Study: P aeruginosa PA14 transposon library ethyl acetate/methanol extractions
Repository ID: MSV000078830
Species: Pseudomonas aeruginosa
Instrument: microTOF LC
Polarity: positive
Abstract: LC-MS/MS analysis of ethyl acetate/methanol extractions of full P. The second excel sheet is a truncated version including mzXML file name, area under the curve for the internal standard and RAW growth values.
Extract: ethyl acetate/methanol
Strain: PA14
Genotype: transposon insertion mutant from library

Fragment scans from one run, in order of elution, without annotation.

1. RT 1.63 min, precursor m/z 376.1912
(115.047;9)
(135.104;11)
(153.090;17)
(181.127;19)
(187.097;12)
(193.073;11)
(229.155;14)
(230.159;16)
(239.141;26)
(245.096;9)
(263.104;16)
(294.181;9)
(312.188;100)
(354.886;11)

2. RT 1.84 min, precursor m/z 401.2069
(72.083;31)
(116.070;37)
(140.068;14)
(159.078;64)
(172.101;14)
(174.096;13)
(187.071;100)
(189.073;16)
(193.090;16)
(197.123;15)
(215.142;20)
(235.109;15)
(241.111;15)
(360.202;15)

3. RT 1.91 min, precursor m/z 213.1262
(73.006;15)
(112.028;12)
(128.049;12)
(137.037;16)
(154.070;11)
(168.068;73)
(177.052;19)
(178.072;11)
(179.064;10)
(183.092;38)
(195.062;12)
(196.062;43)
(197.072;22)
(211.087;100)

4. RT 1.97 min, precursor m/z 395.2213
(70.066;17)
(110.073;81)
(155.092;93)
(168.099;14)
(199.105;14)
(209.099;13)
(217.119;41)
(235.121;17)
(249.098;46)
(266.126;100)
(267.118;16)
(328.142;31)
(345.170;20)
(363.180;18)

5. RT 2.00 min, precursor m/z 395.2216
(70.067;64)
(110.073;89)
(111.076;27)
(120.077;15)
(155.093;90)
(208.110;21)
(217.120;54)
(221.108;16)
(244.146;13)
(249.101;64)
(250.107;13)
(266.126;100)
(267.128;18)
(363.172;17)

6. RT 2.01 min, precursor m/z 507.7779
(181.100;26)
(191.089;26)
(208.106;28)
(213.118;23)
(217.121;100)
(246.124;45)
(266.128;63)
(314.173;57)
(326.169;24)
(339.205;33)
(345.171;25)
(346.150;31)
(363.177;29)
(473.219;24)

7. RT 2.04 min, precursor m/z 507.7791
(70.066;16)
(110.073;17)
(155.095;17)
(181.099;16)
(191.081;20)
(217.118;100)
(237.116;18)
(266.124;55)
(314.173;93)
(345.169;24)
(346.155;24)
(363.180;31)
(473.219;25)
(474.211;32)

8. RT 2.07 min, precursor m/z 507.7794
(70.066;20)
(110.072;28)
(155.093;23)
(191.084;17)
(217.119;100)
(235.119;23)
(266.124;43)
(314.170;49)
(315.175;22)
(318.158;20)
(345.166;17)
(346.150;27)
(363.172;38)
(474.208;39)

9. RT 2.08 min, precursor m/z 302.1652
(70.068;79)
(84.047;39)
(98.062;16)
(119.048;20)
(130.053;32)
(132.101;16)
(136.076;100)
(137.074;18)
(147.076;46)
(169.135;57)
(197.128;43)
(227.100;48)
(233.128;85)
(244.131;42)

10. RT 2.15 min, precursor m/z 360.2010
(98.060;7)
(116.070;9)
(120.078;10)
(158.115;8)
(183.117;7)
(186.122;9)
(201.126;22)
(218.131;9)
(225.086;8)
(229.155;100)
(247.113;11)
(253.124;7)
(263.140;9)
(307.139;8)

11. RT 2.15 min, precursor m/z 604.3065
(136.076;38)
(197.128;48)
(227.101;58)
(229.116;26)
(233.125;46)
(234.137;24)
(244.133;100)
(245.126;45)
(246.130;34)
(261.124;65)
(326.177;37)
(360.188;28)
(441.236;33)
(489.232;37)

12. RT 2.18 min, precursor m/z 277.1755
(70.066;39)
(84.044;26)
(86.098;20)
(98.062;12)
(115.088;17)
(130.051;14)
(147.076;10)
(169.133;43)
(183.149;100)
(197.132;17)
(211.145;60)
(212.148;22)
(244.131;27)
(264.210;12)

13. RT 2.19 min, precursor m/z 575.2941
(120.084;10)
(216.100;13)
(217.133;59)
(218.137;9)
(226.120;24)
(234.109;13)
(244.129;15)
(245.129;42)
(323.172;10)
(331.163;52)
(428.216;100)
(447.260;32)
(530.294;11)
(558.302;10)

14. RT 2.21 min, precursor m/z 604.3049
(136.075;38)
(169.135;72)
(197.129;42)
(227.104;62)
(233.130;59)
(245.120;18)
(261.123;87)
(326.172;100)
(327.176;18)
(342.183;25)
(360.194;54)
(441.235;52)
(489.235;59)
(490.235;18)

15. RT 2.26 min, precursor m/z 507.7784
(199.111;26)
(215.144;34)
(217.118;100)
(244.165;30)
(246.117;25)
(255.115;28)
(266.126;26)
(300.141;35)
(314.169;47)
(346.161;24)
(363.177;31)
(376.161;25)
(473.227;31)
(474.205;37)

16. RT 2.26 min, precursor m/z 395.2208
(110.072;100)
(155.091;100)
(183.147;45)
(217.116;85)
(220.105;26)
(221.105;31)
(229.152;33)
(238.121;16)
(249.104;36)
(265.128;18)
(266.127;94)
(267.126;15)
(345.163;25)
(351.650;23)

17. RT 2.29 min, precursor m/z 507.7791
(70.065;18)
(159.086;17)
(181.095;18)
(191.085;30)
(209.102;22)
(217.120;100)
(237.111;18)
(266.124;59)
(314.171;70)
(315.175;21)
(345.166;29)
(363.181;38)
(380.202;20)
(474.223;23)

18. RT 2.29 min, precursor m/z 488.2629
(70.066;6)
(120.083;21)
(126.061;6)
(147.077;21)
(217.132;60)
(218.135;5)
(227.099;5)
(233.132;10)
(244.129;100)
(245.128;46)
(246.127;4)
(247.136;4)
(341.182;60)
(342.185;13)

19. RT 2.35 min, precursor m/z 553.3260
(72.083;15)
(184.109;19)
(211.141;33)
(212.104;61)
(213.093;24)
(229.153;100)
(230.116;85)
(231.111;14)
(239.139;15)
(244.124;41)
(309.144;46)
(310.151;19)
(325.191;30)
(440.245;36)

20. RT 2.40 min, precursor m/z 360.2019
(70.068;11)
(86.097;14)
(104.050;15)
(106.075;10)
(120.082;17)
(153.098;12)
(210.073;13)
(217.131;24)
(218.131;15)
(229.154;100)
(230.157;15)
(291.133;11)
(301.132;13)
(328.660;11)

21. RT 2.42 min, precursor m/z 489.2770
(70.067;17)
(116.072;18)
(136.075;57)
(137.080;9)
(183.150;72)
(211.144;97)
(212.145;12)
(233.129;100)
(234.130;12)
(261.123;75)
(263.140;15)
(279.136;45)
(280.136;9)
(376.191;20)

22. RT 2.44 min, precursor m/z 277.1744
(70.066;36)
(86.097;65)
(114.091;24)
(125.074;29)
(167.082;84)
(183.147;46)
(184.109;42)
(195.078;41)
(211.144;47)
(212.102;100)
(220.140;16)
(229.155;37)
(239.139;17)
(262.152;18)

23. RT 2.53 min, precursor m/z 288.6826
(70.068;16)
(93.043;8)
(95.062;18)
(110.073;100)
(111.073;8)
(116.073;9)
(148.053;8)
(161.110;8)
(163.058;10)
(178.133;57)
(223.154;75)
(224.156;11)
(227.165;8)
(251.147;22)

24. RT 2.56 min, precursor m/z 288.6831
(70.065;11)
(86.097;8)
(110.072;100)
(116.073;21)
(134.098;7)
(155.092;8)
(164.085;7)
(178.134;85)
(179.129;13)
(181.102;8)
(206.128;13)
(223.154;73)
(224.152;20)
(251.150;37)

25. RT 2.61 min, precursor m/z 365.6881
(84.081;14)
(94.068;11)
(104.056;14)
(120.083;24)
(121.085;18)
(139.089;13)
(147.113;36)
(167.080;100)
(204.038;13)
(217.128;48)
(226.154;26)
(244.166;84)
(245.135;29)
(259.050;11)

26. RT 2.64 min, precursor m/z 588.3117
(185.087;12)
(199.106;60)
(211.139;14)
(217.135;36)
(218.130;12)
(227.104;78)
(230.114;15)
(244.168;11)
(245.126;15)
(263.149;16)
(301.135;11)
(344.183;100)
(345.178;17)
(378.164;29)

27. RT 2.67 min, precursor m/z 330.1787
(70.068;70)
(84.045;26)
(102.057;18)
(120.081;26)
(141.103;100)
(152.097;28)
(169.098;56)
(199.118;23)
(200.105;19)
(217.132;79)
(245.130;33)
(270.162;43)
(298.152;67)
(299.155;26)

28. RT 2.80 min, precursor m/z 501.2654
(136.075;15)
(155.081;26)
(183.149;27)
(184.077;24)
(204.138;21)
(213.086;63)
(217.133;31)
(229.099;22)
(230.113;100)
(231.115;19)
(233.127;20)
(245.129;18)
(252.137;18)
(337.225;31)

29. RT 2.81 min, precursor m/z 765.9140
(127.088;8)
(155.081;14)
(183.148;5)
(229.156;100)
(230.124;11)
(252.134;6)
(261.125;6)
(284.145;5)
(302.152;7)
(337.227;8)
(399.205;5)
(530.300;12)
(531.304;6)
(594.333;10)

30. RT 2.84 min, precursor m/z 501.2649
(70.067;22)
(120.083;15)
(155.081;19)
(183.147;26)
(204.136;18)
(213.089;23)
(217.134;27)
(230.114;100)
(233.126;23)
(245.130;21)
(252.133;25)
(261.125;21)
(337.222;39)
(365.217;22)
